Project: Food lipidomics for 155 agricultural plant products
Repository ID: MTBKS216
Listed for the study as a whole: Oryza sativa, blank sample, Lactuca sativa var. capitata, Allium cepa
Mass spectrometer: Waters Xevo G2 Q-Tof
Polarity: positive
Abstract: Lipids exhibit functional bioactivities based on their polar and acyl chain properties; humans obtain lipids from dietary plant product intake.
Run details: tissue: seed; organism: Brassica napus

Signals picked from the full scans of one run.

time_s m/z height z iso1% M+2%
204 167.0337 8.2e2 - - -
204 267.1473 5.0e2 - - -
204 130.0478 3.6e2 - - -
204 156.1059 3.5e2 - - -
204 111.0936 3.4e2 - - -
206 618.4698 6.2e2 - - -
206 261.1438 3.9e2 - - -
207 279.1520 1.1e3 - - -
207 151.0967 9.6e2 - - -
207 167.0307 8.5e2 - - -
207 524.4006 4.9e2 - - -
209 280.1518 5.9e2 - - -
209 355.3185 5.5e2 - - -
209 478.3637 5.2e2 - - -
209 157.1325 4.8e2 - - -
209 372.3128 4.1e2 - - -
210 190.9573 1.8e3 - - -
210 857.5087 1.3e3 - - -
210 129.1022 1.1e3 - - -
210 826.6125 8.2e2 - - -
210 395.3483 4.4e2 - - -
211 478.3724 1.1e3 - - -
211 876.5337 9.4e2 - - -
211 464.3697 7.0e2 - - -
212 854.6483 1.0e3 - - -
212 111.0898 4.2e2 - - -
212 506.3828 3.4e2 - - -
213 275.1660 1.3e3 - - -
213 457.2665 8.6e2 - - -
213 425.3221 7.2e2 - - -
213 552.4292 4.8e2 - - -
213 400.2935 3.4e2 - - -
214 193.1413 6.5e2 - - -
214 569.4158 5.4e2 - - -
215 251.1836 1.4e3 - - -
215 275.1610 1.3e3 - - -
215 568.4246 1.3e3 - - -
215 450.3542 1.1e3 - - -
215 207.1554 4.7e2 - - -
216 413.2647 8.7e2 - - -
217 195.1171 9.9e2 - - -
217 552.4196 4.5e2 - - -
219 457.3977 6.1e2 - - -
219 156.1148 4.1e2 - - -
220 488.3920 1.8e3 1 35 -
220 114.0939 5.6e2 - - -
220 244.1897 3.3e2 - - -
222 860.5235 1.2e3 - - -
222 167.0322 9.4e2 - - -
222 103.1119 6.3e2 - - -
222 193.1461 5.6e2 - - -
222 187.1253 5.2e2 - - -
222 267.1512 4.0e2 - - -
222 261.1487 3.6e2 - - -
223 729.5355 1.4e3 - - -
223 646.4942 1.1e3 - - -
223 504.3249 3.4e2 - - -
226 167.0383 4.5e2 - - -
226 195.1291 4.4e2 - - -
227 393.2935 6.2e2 - - -
228 251.1863 1.1e3 - - -
228 219.1769 3.9e2 - - -
228 111.0924 3.8e2 - - -
228 226.1818 3.7e2 - - -
229 713.4946 9.9e2 - - -
229 767.5407 7.9e2 - - -
230 855.5603 1.6e3 - - -
230 712.4878 1.3e3 - - -
230 114.0926 4.7e2 - - -
231 400.3526 6.1e2 - - -
231 650.5268 5.5e2 - - -
231 434.3325 5.0e2 - - -
231 383.3523 4.0e2 - - -
233 167.0347 7.1e2 - - -
234 702.5011 1.5e3 - - -
234 768.5451 1.3e3 - - -
234 689.5267 8.1e2 - - -
234 458.4170 7.5e2 - - -
234 718.5333 3.9e2 - - -
234 185.1164 3.7e2 - - -
237 130.0506 6.0e2 - - -
237 372.3231 3.8e2 - - -
237 293.1701 3.4e2 - - -
238 733.4750 5.0e2 - - -
238 139.0478 4.1e2 - - -
238 327.0752 3.6e2 - - -
239 149.0210 1.1e3 - - -
239 876.4888 4.7e2 - - -
239 688.5038 3.9e2 - - -
239 156.1092 3.4e2 - - -
239 778.5391 1.3e3 1 47 -
239 814.6067 3.8e2 - - -
239 166.9588 3.5e2 - - -
240 768.5621 1.7e3 - - -
240 790.5582 1.4e3 - - -
240 769.5579 1.4e3 - - -
240 481.4727 1.2e3 - - -
240 477.3625 5.3e2 - - -
241 754.5592 6.1e2 - - -
242 820.5185 1.2e3 - - -
242 788.5778 1.1e3 - - -
242 902.5068 7.3e2 - - -
242 782.1106 5.1e2 - - -
242 125.9294 4.8e2 - - -
243 859.5292 1.9e3 1 48 -
243 577.5188 1.8e3 1 38 -
243 516.4233 6.3e2 - - -
243 888.4563 5.8e2 - - -
244 909.4143 7.4e2 - - -
244 433.3340 6.5e2 - - -
244 193.1443 5.5e2 - - -
244 736.4912 4.3e2 - - -
244 267.1552 3.8e2 - - -
245 237.1698 8.2e2 - - -
246 704.5321 1.8e3 - - -
246 624.5145 1.0e3 - - -
246 419.2515 3.4e2 - - -
247 651.5371 1.1e3 1 47 -
247 309.2227 6.6e2 - - -
247 603.5328 6.4e2 - - -
247 428.3893 6.3e2 - - -
247 772.5778 6.2e2 - - -
248 863.5611 1.4e3 - - -
248 633.5075 8.0e2 - - -
248 585.4496 6.9e2 - - -
248 746.5856 4.3e2 - - -
250 767.5472 1.2e3 - - -
250 886.5563 4.5e2 - - -
251 429.3767 1.4e3 - - -
251 433.3309 5.7e2 - - -
251 418.2416 4.6e2 - - -
252 731.5317 1.8e3 - - -
252 764.5719 1.1e3 - - -
252 428.3718 7.4e2 - - -
252 906.6055 7.3e2 - - -
252 371.3026 5.9e2 - - -
252 163.1301 3.7e2 - - -
252 141.1270 3.6e2 - - -
253 817.6244 1.1e3 - - -
253 371.3188 7.3e2 - - -
253 762.5542 5.9e2 - - -
253 759.3538 5.1e2 - - -
253 449.3349 6.7e2 - - -
253 485.4310 6.4e2 - - -
253 475.4182 4.9e2 - - -
253 445.4071 3.7e2 - - -
253 328.2604 3.4e2 - - -
255 441.3968 6.2e2 - - -
255 400.3386 3.9e2 - - -
255 114.0869 3.3e2 - - -
256 796.0722 1.2e3 - - -
256 812.5476 4.3e2 - - -
256 784.9552 3.4e2 - - -
257 844.6338 1.2e3 - - -
257 719.5226 7.2e2 - - -
257 747.5595 6.2e2 - - -
257 151.0949 3.5e2 - - -
260 207.1594 5.5e2 - - -
261 706.5330 1.7e3 - - -
261 111.0927 4.9e2 - - -
261 157.0974 3.5e2 - - -
263 149.0242 1.9e3 - - -
263 267.1444 7.2e2 - - -
263 156.1126 4.4e2 - - -
263 652.5449 4.4e2 - - -
264 444.4141 4.0e2 - - -
265 420.3225 1.6e3 - - -
265 171.1517 1.5e3 - - -
265 195.1227 8.4e2 - - -
265 139.0435 6.8e2 - - -
265 418.2333 6.0e2 - - -
265 102.0964 4.4e2 - - -
265 883.5992 4.0e2 - - -
266 190.9583 1.6e3 - - -
266 733.5393 1.2e3 - - -
266 428.3825 6.8e2 - - -
266 908.6091 6.3e2 1 85 -
266 832.5673 3.9e2 - - -
266 833.5639 3.9e2 - - -
267 151.1004 6.2e2 - - -
267 157.1322 3.5e2 - - -
268 774.5897 1.7e3 - - -
268 399.3425 1.6e3 - - -
268 732.5355 1.6e3 - - -
268 818.6381 1.3e3 - - -
269 678.5668 1.6e3 1 49 30
269 766.5885 1.0e3 - - -
269 759.5794 7.7e2 - - -
269 293.1883 4.8e2 - - -
269 384.3508 3.6e2 - - -
269 156.1158 3.5e2 - - -
270 836.6102 1.4e3 1 38 -
270 880.5198 6.3e2 - - -
270 400.3390 4.1e2 - - -
270 868.5158 3.8e2 - - -
271 228.1983 1.2e3 - - -
271 840.5706 9.4e2 1 53 -
271 163.1327 6.3e2 - - -
271 444.4258 5.6e2 - - -
271 580.4958 4.8e2 - - -
